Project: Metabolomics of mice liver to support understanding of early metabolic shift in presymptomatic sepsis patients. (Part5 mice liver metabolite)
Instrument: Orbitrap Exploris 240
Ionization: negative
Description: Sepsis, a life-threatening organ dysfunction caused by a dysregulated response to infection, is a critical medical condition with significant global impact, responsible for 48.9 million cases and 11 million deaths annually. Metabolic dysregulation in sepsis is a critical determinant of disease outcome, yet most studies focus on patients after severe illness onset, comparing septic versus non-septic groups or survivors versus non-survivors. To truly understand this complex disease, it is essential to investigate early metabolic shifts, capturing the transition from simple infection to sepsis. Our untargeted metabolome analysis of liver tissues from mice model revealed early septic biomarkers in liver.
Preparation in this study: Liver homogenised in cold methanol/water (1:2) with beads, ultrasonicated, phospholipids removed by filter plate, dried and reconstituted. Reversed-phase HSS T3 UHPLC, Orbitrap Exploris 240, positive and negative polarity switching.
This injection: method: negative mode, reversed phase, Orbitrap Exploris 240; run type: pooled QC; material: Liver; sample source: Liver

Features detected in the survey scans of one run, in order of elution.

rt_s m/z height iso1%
418 245.096 9.1e4 -
418 433.192 7.7e4 -
418 476.273 7.4e4 -
418 380.162 5.5e4 -
418 487.306 4.6e4 -
418 497.335 4.2e4 -
418 346.180 4.0e4 -
418 451.250 4.0e4 -
418 565.321 3.6e4 -
419 364.188 1.5e5 -
419 558.315 1.3e5 -
419 458.212 1.2e5 -
419 548.287 1.2e5 -
419 236.093 1.1e5 -
419 435.225 1.1e5 -
419 626.303 1.0e5 41
419 575.305 7.4e4 -
419 512.309 6.9e4 -
419 391.199 6.0e4 -
419 481.231 5.2e4 -
419 498.221 5.0e4 -
419 380.196 4.9e4 -
420 318.192 1.1e5 -
420 334.177 1.1e5 -
420 413.277 1.1e5 29
420 462.186 9.0e4 -
420 540.304 8.8e4 -
420 378.217 8.8e4 -
420 213.113 7.6e4 -
420 456.233 2.6e5 19
420 172.098 1.9e5 -
420 127.076 1.2e5 -
420 350.151 1.1e5 -
420 103.040 8.2e4 -
420 196.025 7.7e4 -
420 199.043 7.6e4 -
420 405.235 7.4e4 -
420 621.276 5.6e4 -
420 590.245 5.1e4 -
420 543.261 4.6e4 -
420 380.213 3.8e4 -
421 244.985 2.0e5 -
421 415.235 1.6e5 -
421 468.283 1.3e5 -
421 180.989 1.1e5 -
421 500.309 6.9e4 -
421 614.302 6.5e4 -
421 111.082 5.6e4 -
421 163.040 4.7e4 -
421 189.077 4.3e4 -
421 429.272 4.0e4 -
422 137.024 7.3e4 -
422 559.292 6.0e4 -
422 213.915 5.8e4 -
422 629.363 5.5e4 -
422 229.108 5.5e4 -
422 155.144 3.7e4 -
422 606.399 5.7e4 -
422 241.054 5.0e4 -
422 439.293 4.6e4 -
423 798.419 1.5e5 -
423 157.087 7.3e4 -
424 557.330 2.1e5 27
424 563.234 2.0e5 -
424 624.323 1.9e5 31
424 197.963 1.2e5 -
424 449.241 1.2e5 -
424 485.217 1.2e5 -
424 546.307 1.2e5 -
424 512.237 8.0e4 -
424 573.326 7.8e4 -
424 556.336 7.5e4 -
424 569.313 6.6e4 -
424 101.981 5.6e4 -
424 458.212 5.5e4 -
424 380.196 4.6e4 -
424 334.036 3.7e4 -
424 440.219 3.6e4 -
424 561.254 1.6e5 28
424 364.188 1.5e5 -
424 192.993 1.4e5 -
424 490.267 1.1e5 25
424 483.238 9.2e4 -
424 493.267 7.7e4 -
424 405.215 6.7e4 -
424 447.261 6.6e4 -
424 392.183 6.6e4 -
424 285.080 6.3e4 -
424 497.335 6.1e4 -
424 487.306 6.0e4 -
424 514.325 6.0e4 -
424 499.239 3.8e4 -
425 410.188 1.9e5 -
425 437.207 1.4e5 23
425 394.902 8.1e4 -
425 463.220 7.3e4 -
425 182.989 7.2e4 -
425 510.257 7.1e4 -
425 348.193 6.0e4 -
425 412.186 5.5e4 -
425 175.098 3.5e4 -
426 655.241 2.5e5 30
426 668.219 1.3e5 -
426 825.419 1.2e5 51
426 230.986 1.0e5 -
426 255.087 7.4e4 -
426 754.402 5.2e4 -
426 585.258 1.2e5 -
426 378.203 9.5e4 -
427 488.252 1.1e5 31
427 962.008 7.7e4 92
427 399.159 5.7e4 -
428 408.196 7.5e4 -
428 200.129 4.6e4 -
428 473.298 3.7e4 -
428 443.288 1.0e5 -
428 541.285 7.8e4 -
428 303.138 5.4e4 -
428 463.269 3.8e4 -
429 213.015 4.9e4 -
430 498.330 1.1e5 -
430 908.456 3.9e4 -
430 615.210 1.2e5 -
430 598.220 1.0e5 -
430 394.229 1.0e5 -
430 253.919 7.3e4 -
430 456.180 6.5e4 -
430 424.243 6.2e4 -
430 371.230 6.2e4 -
430 626.338 5.9e4 -
430 343.140 4.7e4 -
430 512.346 4.4e4 -
431 376.224 2.4e5 26
431 666.207 2.1e5 30
431 485.223 1.7e5 -
431 588.191 1.7e5 39
431 415.237 1.2e5 -
431 407.207 1.0e5 -
431 195.103 9.2e4 -
431 434.226 8.3e4 -
431 417.235 7.9e4 -
431 490.217 7.2e4 -
431 151.113 6.1e4 -
431 219.066 3.8e4 -
432 398.191 6.7e4 -
432 504.260 5.4e4 -
432 582.276 5.4e4 -
433 234.924 4.4e4 -
433 529.250 4.2e4 -
433 201.889 3.5e4 -
434 159.916 1.1e5 -
434 271.119 4.6e4 -
434 375.166 3.6e4 -
434 406.198 2.0e5 -
435 185.082 1.5e5 9
435 183.005 1.3e5 -
435 167.108 8.8e4 -
436 249.032 1.0e5 -
436 243.124 5.5e4 -
436 593.307 4.9e4 -
436 798.369 4.6e4 -
436 730.382 4.1e4 -
436 390.240 2.4e5 22
436 299.935 1.7e5 -
436 611.414 1.2e5 -
436 301.931 8.2e4 -
436 504.233 5.7e4 -
436 410.896 4.9e4 -
436 281.010 4.4e4 -
437 125.097 1.6e5 -
437 225.025 1.5e5 -
437 329.927 1.2e5 -
437 209.079 9.5e4 -
437 276.994 6.5e4 -
437 299.096 6.2e4 -
437 332.020 6.1e4 -
437 277.016 4.7e4 -
437 429.251 4.4e4 -
438 224.027 2.1e5 -
438 287.022 8.7e4 -
438 242.038 7.4e4 -
438 225.008 5.3e4 -
438 287.044 5.3e4 -
438 243.036 5.2e4 -
438 328.026 4.1e4 -
438 355.010 3.6e4 -
438 543.244 5.5e4 -
438 155.071 5.4e4 -
439 255.070 6.6e4 -
439 475.256 3.8e4 -
440 348.051 7.3e4 -
440 424.224 6.0e4 -
440 271.166 7.6e4 -
440 402.261 4.1e4 -
441 734.410 1.1e5 47
441 145.087 7.9e4 -
441 717.394 5.3e4 -
442 303.145 8.3e4 -
442 299.026 2.0e5 -
442 255.124 3.8e4 -
443 524.165 1.1e5 -
443 371.255 1.0e5 -
443 357.196 7.2e4 -
443 528.341 6.9e4 -
443 199.098 4.0e4 -
443 673.357 3.7e4 -
444 255.062 9.7e4 -
444 389.182 3.7e4 -
444 671.435 1.9e5 -
444 224.027 1.7e5 -
444 225.025 1.5e5 -
444 385.961 1.3e5 -
444 241.073 8.2e4 -
444 739.423 6.9e4 -
444 688.426 6.5e4 -
444 225.008 4.3e4 -
444 243.036 3.7e4 -
445 434.233 1.1e5 -
445 388.228 4.8e4 -
445 502.221 3.9e4 -
446 521.258 2.5e5 26
446 548.276 2.0e5 -
446 544.264 7.0e4 -
446 554.393 5.8e4 -
446 273.135 4.2e4 -
446 210.077 6.7e4 -
446 213.113 4.3e4 -
447 251.129 6.4e4 -
447 243.171 5.7e4 -
447 313.112 4.4e4 -
448 300.026 3.9e4 -
448 301.177 3.6e4 -
448 416.277 1.8e5 -
448 370.271 1.1e5 -
448 403.197 4.8e4 -
448 152.035 4.4e4 -
448 317.208 4.2e4 -
448 102.934 4.0e4 -
449 501.330 4.1e4 -
450 165.979 2.2e5 -
450 159.103 5.9e4 -
450 271.166 4.4e4 -
451 168.103 7.0e4 -
451 512.269 6.1e4 -
451 102.934 4.8e4 -
451 287.045 4.1e4 -
451 289.166 3.9e4 -
452 185.118 1.2e5 -
452 269.085 5.9e4 -
453 294.065 7.6e4 -
455 250.976 2.1e5 -
455 134.988 1.2e5 -
455 417.213 9.7e4 21
455 152.035 9.0e4 -
456 345.155 1.3e5 -
456 287.150 7.1e4 -
457 159.103 5.2e4 -
457 102.934 4.9e4 -
457 395.893 3.9e4 -
458 225.113 8.5e4 -
458 251.096 4.7e4 -
458 221.082 1.1e5 -
458 271.155 3.9e4 -
458 399.977 3.7e4 -
459 84.991 4.9e4 -
460 241.145 5.8e4 -
460 325.166 4.8e4 -
460 413.191 5.0e4 -
461 431.229 2.6e5 21
461 125.873 2.3e5 -
462 329.086 1.4e5 -
462 269.140 4.2e4 -
462 403.953 6.9e4 -
462 415.234 6.4e4 -
462 102.933 5.7e4 -
463 421.227 8.7e4 -
463 283.101 6.5e4 -
464 199.134 2.3e5 -
464 249.113 1.7e5 -
464 299.043 1.6e5 -
464 173.118 1.1e5 -
464 387.099 1.1e5 -
464 342.101 6.9e4 -
464 298.047 2.2e5 -
464 281.027 1.4e5 -
464 315.058 1.2e5 -
464 223.028 1.2e5 -
464 429.051 9.3e4 -
464 227.129 8.8e4 -
464 405.942 8.2e4 -
464 301.165 6.2e4 -
464 295.155 5.2e4 -
464 411.979 5.1e4 -
464 392.894 3.9e4 -
464 426.952 3.6e4 -
465 329.234 4.8e4 -
465 440.042 3.6e4 -
466 426.968 1.2e5 -
466 348.220 7.7e4 -
466 416.207 7.7e4 -
466 272.187 3.5e4 -
466 384.935 7.4e4 -
466 223.901 6.4e4 -
466 327.164 5.2e4 -
467 253.145 1.2e5 -
467 442.167 4.8e4 -
467 390.872 3.6e4 -
468 459.980 1.5e5 -
468 211.134 5.2e4 -
468 104.929 3.6e4 -
468 193.087 1.2e5 -
469 384.861 8.5e4 -
469 556.720 3.7e4 -
469 339.163 3.7e4 -
470 451.969 2.0e5 -
470 355.029 1.8e5 -
470 371.958 1.7e5 -
470 363.924 1.5e5 -
470 370.003 1.5e5 -
470 427.989 1.5e5 -
470 484.915 1.5e5 -
470 447.980 1.2e5 -
470 239.060 1.1e5 -
470 173.118 8.5e4 -
470 377.947 7.9e4 -
470 400.972 7.7e4 -
470 321.982 5.1e4 -
470 312.172 3.9e4 -
470 654.805 3.7e4 -
470 146.935 3.6e4 -
471 219.951 4.8e4 -
471 297.925 3.7e4 -
472 229.145 1.0e5 -
472 530.866 8.2e4 -
472 316.875 8.8e4 -
472 328.904 8.2e4 -
472 598.854 5.9e4 -
472 619.767 4.8e4 -
472 530.792 4.3e4 -
472 544.818 4.0e4 -
472 343.893 3.9e4 -
474 514.284 6.5e4 -
474 435.206 5.5e4 -
474 325.907 4.1e4 -
474 666.841 3.7e4 -
474 315.181 1.1e5 -
474 747.692 4.3e4 -
474 214.926 3.6e4 -
475 226.966 7.9e4 -
475 341.179 5.1e4 -
476 724.702 4.5e4 -
476 316.948 1.1e5 -
476 439.888 5.6e4 -
476 212.911 4.8e4 -
476 207.968 4.0e4 -
477 294.869 4.2e4 -
478 428.070 1.9e5 26
478 438.098 1.6e5 -
478 407.169 1.1e5 -
478 239.067 1.1e5 -
478 223.134 9.7e4 -
478 102.934 7.5e4 -
478 180.067 7.3e4 -
478 236.105 7.1e4 -
478 349.903 4.8e4 -
479 686.752 9.9e4 28
479 542.822 8.5e4 -
479 411.881 7.2e4 -
479 406.847 5.8e4 -
479 418.041 5.7e4 -
479 539.295 5.3e4 -
479 571.320 5.0e4 -
479 274.859 3.7e4 -
479 237.931 3.6e4 -
479 539.825 3.5e4 -
480 435.206 1.1e5 -
480 396.891 8.4e4 -
480 294.954 5.1e4 -
480 678.797 3.5e4 -
480 669.749 3.5e4 -
480 620.763 1.0e5 -
480 754.739 5.9e4 -
480 624.754 4.1e4 -
480 136.984 3.6e4 -
481 195.139 1.2e5 -
481 462.805 9.1e4 -
481 257.919 4.3e4 -
482 331.249 2.4e5 -
482 473.996 1.3e5 30
482 608.809 1.3e5 -
482 324.835 5.5e4 -
482 616.768 4.2e4 -
482 624.707 4.0e4 -
482 462.889 7.7e4 -
482 463.967 5.3e4 -
482 437.222 5.2e4 -
482 672.780 3.8e4 -
483 540.821 2.3e5 -
483 429.988 2.0e5 -
483 419.959 1.6e5 -
